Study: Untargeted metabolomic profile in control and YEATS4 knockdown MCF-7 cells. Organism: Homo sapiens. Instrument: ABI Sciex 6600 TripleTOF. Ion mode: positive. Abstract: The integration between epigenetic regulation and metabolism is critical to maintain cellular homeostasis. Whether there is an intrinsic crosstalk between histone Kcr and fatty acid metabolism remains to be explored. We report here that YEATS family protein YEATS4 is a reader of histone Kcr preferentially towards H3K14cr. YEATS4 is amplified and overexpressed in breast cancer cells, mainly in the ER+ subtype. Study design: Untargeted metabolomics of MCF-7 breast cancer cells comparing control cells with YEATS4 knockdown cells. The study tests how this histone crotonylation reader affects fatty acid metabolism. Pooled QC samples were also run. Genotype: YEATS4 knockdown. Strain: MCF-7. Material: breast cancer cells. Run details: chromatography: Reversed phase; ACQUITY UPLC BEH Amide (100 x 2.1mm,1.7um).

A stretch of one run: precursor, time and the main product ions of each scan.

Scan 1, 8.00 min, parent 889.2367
173.9857 33
308.1025 67
633.1628 67
712.1017 100
713.1372 67
760.1740 100
801.9487 67
863.6242 67
868.4672 67
868.5998 67
868.8069 67
868.9478 67
871.2360 67
886.4469 67

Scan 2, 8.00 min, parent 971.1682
675.7137 21
708.7455 36
709.0598 32
737.7403 23
755.4154 59
755.7554 58
756.0954 26
785.1078 100
785.4348 73
785.7774 20
804.1072 16
804.4380 26
827.7957 16
967.0133 16

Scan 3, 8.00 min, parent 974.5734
675.7101 12
708.7268 12
709.0748 12
738.0801 12
755.4308 12
755.7476 12
785.1157 16
785.4465 12
971.2965 33
971.4016 100
971.5462 53
971.6732 48
971.8090 16
971.9273 12

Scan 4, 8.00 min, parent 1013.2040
204.0956 10
557.8237 10
633.5094 10
717.8926 10
749.5864 10
972.1727 10
974.1763 10
974.2991 25
974.4175 100
974.5316 96
974.6676 66
974.7861 39
974.9177 47
975.0450 10

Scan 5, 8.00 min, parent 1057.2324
57.9579 67
164.9506 33
184.0789 33
633.2123 67
974.4131 100
974.5359 67
974.6895 67
975.0406 67
1008.5345 67
1013.0518 67
1013.4499 67
1013.8749 67
1053.6410 100
1054.0151 67

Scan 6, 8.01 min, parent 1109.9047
815.8061 3
959.8811 3
974.4263 5
974.5579 5
974.6632 3
974.7949 3
982.1142 3
1057.3942 3
1057.5496 6
1106.6193 3
1106.7502 5
1107.3207 3
1107.7603 3
1109.9130 100

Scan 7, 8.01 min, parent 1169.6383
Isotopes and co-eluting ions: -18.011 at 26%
184.0865 3
1097.1399 3
1109.7585 3
1109.9130 9
1110.0581 46
1110.1940 100
1110.3391 36
1110.4750 26
1110.6201 9
1110.7512 3
1121.2537 3
1169.6426 14

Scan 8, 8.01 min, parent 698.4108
70.0688 3
72.0841 3
86.1025 3
115.0857 3
136.0617 7
143.0843 7
184.0788 3
195.1174 3
310.1953 5
407.2484 8
504.3023 54
601.3565 5
651.3798 7
698.4118 100

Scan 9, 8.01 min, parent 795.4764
184.0807 23
303.7785 16
320.9853 16
407.2427 16
495.2196 16
497.2671 16
504.3086 16
601.3565 83
651.3798 16
677.8595 16
693.0554 16
698.4155 65
698.7350 23
795.4742 100

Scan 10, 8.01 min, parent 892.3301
70.0641 9
86.0986 9
184.0807 9
213.1339 9
219.1691 9
223.7786 9
294.7155 9
413.0175 9
532.7591 9
542.0801 9
601.3600 9
616.3089 9
693.3773 9
892.3350 100

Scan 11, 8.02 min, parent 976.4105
118.9362 20
184.0768 41
204.0874 20
743.3886 20
785.7770 20
878.1685 20
892.3182 31
892.4232 20
952.2456 20
973.3775 20
974.1801 31
974.2941 31
974.6978 31
976.4009 100

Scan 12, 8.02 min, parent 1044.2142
184.0807 3
240.9547 3
474.9160 3
708.9322 3
763.7968 3
929.2195 3
946.1276 3
974.1494 3
974.2853 3
976.5238 6
976.6776 6
976.7830 5
1020.2970 6
1044.2141 100

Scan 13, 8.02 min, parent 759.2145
70.0688 100
120.0870 100
132.8353 50
133.0589 100
134.0593 50
169.0677 50
169.7958 50
216.1378 50
307.7127 100
316.1342 100
387.1840 100
446.2485 100
558.8063 100
620.0547 100

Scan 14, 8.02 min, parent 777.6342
44.0513 30
72.0817 50
84.0467 50
101.0729 30
102.0544 40
133.0621 40
159.0762 30
200.1077 30
227.0787 40
316.1242 100
342.1770 30
358.1841 30
387.1757 74
652.0255 40

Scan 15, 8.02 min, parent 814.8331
70.0641 15
84.0441 15
244.0931 15
249.1205 15
263.9207 15
277.1090 15
308.1023 15
314.7514 15
346.1739 100
347.1787 37
374.1682 15
714.3646 30
806.3759 22
806.8668 22

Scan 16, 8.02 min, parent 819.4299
70.0688 67
164.0654 67
171.1168 67
206.0577 100
280.7470 67
446.1654 33
454.3931 33
459.7653 67
462.2034 33
463.7032 33
725.3218 67
750.3826 100
814.8907 67
815.4003 67

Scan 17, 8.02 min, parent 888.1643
56.9544 7
70.0676 11
72.0806 7
165.1075 7
179.0549 7
184.0826 7
204.0895 7
308.1048 100
384.1729 11
712.1238 61
819.2171 32
819.4384 14
819.6516 14
819.8367 14

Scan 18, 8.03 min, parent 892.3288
184.0845 6
213.1298 6
384.9335 6
458.3140 6
491.4488 6
663.6356 6
688.1766 6
698.4193 6
831.0169 6
886.4715 6
886.9653 6
888.2256 6
888.4476 6
892.3224 100

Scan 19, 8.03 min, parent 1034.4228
188.9286 50
204.0935 50
215.1019 50
221.7733 50
266.0277 50
314.7314 100
331.0846 100
350.9939 100
706.8307 100
814.3291 100
892.3308 100
892.8010 100
930.0208 100
957.7395 100

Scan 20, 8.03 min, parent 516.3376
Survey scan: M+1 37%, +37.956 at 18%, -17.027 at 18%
72.9267 11
104.1092 11
110.1113 11
111.9237 11
135.9915 11
162.0719 11
169.0698 11
196.0730 11
228.1498 11
239.0261 22
247.1705 11
320.0046 22
369.2699 22
516.3448 100

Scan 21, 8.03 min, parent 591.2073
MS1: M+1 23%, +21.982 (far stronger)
129.9551 3
143.0812 3
149.0580 3
180.0985 100
184.0771 12
199.0815 6
244.0540 12
281.0584 6
450.0365 6
516.3385 12
530.9871 9
550.1502 6
572.9719 6
573.1334 9

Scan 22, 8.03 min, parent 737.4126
70.0666 50
72.0831 50
86.0974 50
120.0872 50
130.0545 50
143.1198 50
155.0923 50
180.1004 50
184.0810 75
227.0791 50
276.1324 50
316.1272 100
317.1350 50
387.1847 100

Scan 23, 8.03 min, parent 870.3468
72.0842 18
163.0681 18
184.0752 26
204.0978 58
214.8344 18
222.1066 100
225.0379 18
366.1600 35
384.1708 78
528.2186 44
546.2181 44
690.2881 26
708.2936 35
852.3459 26

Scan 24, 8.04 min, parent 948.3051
133.0656 25
301.1637 100
316.1272 36
387.1681 41
915.2438 45
915.5032 46
915.7371 26
943.7574 61
943.9949 97
944.2367 80
944.5088 26
945.3253 30
945.5673 37

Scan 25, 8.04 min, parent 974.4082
180.0948 47
944.0121 2
947.9976 14
948.2529 100
948.5039 58
948.7593 22
948.9974 3
974.4141 62

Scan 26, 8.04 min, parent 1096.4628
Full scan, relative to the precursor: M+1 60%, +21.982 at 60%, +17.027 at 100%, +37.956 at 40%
180.0985 6
184.0752 6
508.7946 6
723.0085 6
799.8932 6
859.8214 6
974.1729 15
974.2825 28
974.4097 100
974.5545 43
974.6774 12
974.8002 12
974.9143 9
1096.4755 46

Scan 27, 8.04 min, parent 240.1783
45.0381 100
59.0555 50
72.0890 50
73.0324 100
90.9055 50
98.9774 100
100.9643 50
110.0626 50
111.9401 50
118.9180 50
124.0418 50
129.1042 50
137.9008 50
140.9041 50

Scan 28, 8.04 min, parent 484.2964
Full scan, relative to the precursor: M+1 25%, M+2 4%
58.0682 1
84.0829 5
240.1834 1
351.2605 5
369.2645 1
411.2378 1
484.2977 100

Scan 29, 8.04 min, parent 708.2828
72.0831 4
84.0867 3
86.1013 3
120.0841 3
136.0668 3
138.0659 3
204.0938 8
222.1086 3
226.1651 3
306.0883 3
351.2552 7
384.1570 5
484.2946 100
690.2844 4

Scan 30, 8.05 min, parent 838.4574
70.0654 75
72.0831 50
86.0961 100
116.0074 50
130.1074 50
173.9915 50
184.0924 75
316.1697 100
545.7650 100
687.9307 75
727.8194 75
728.3010 75
802.7297 75
830.3661 75
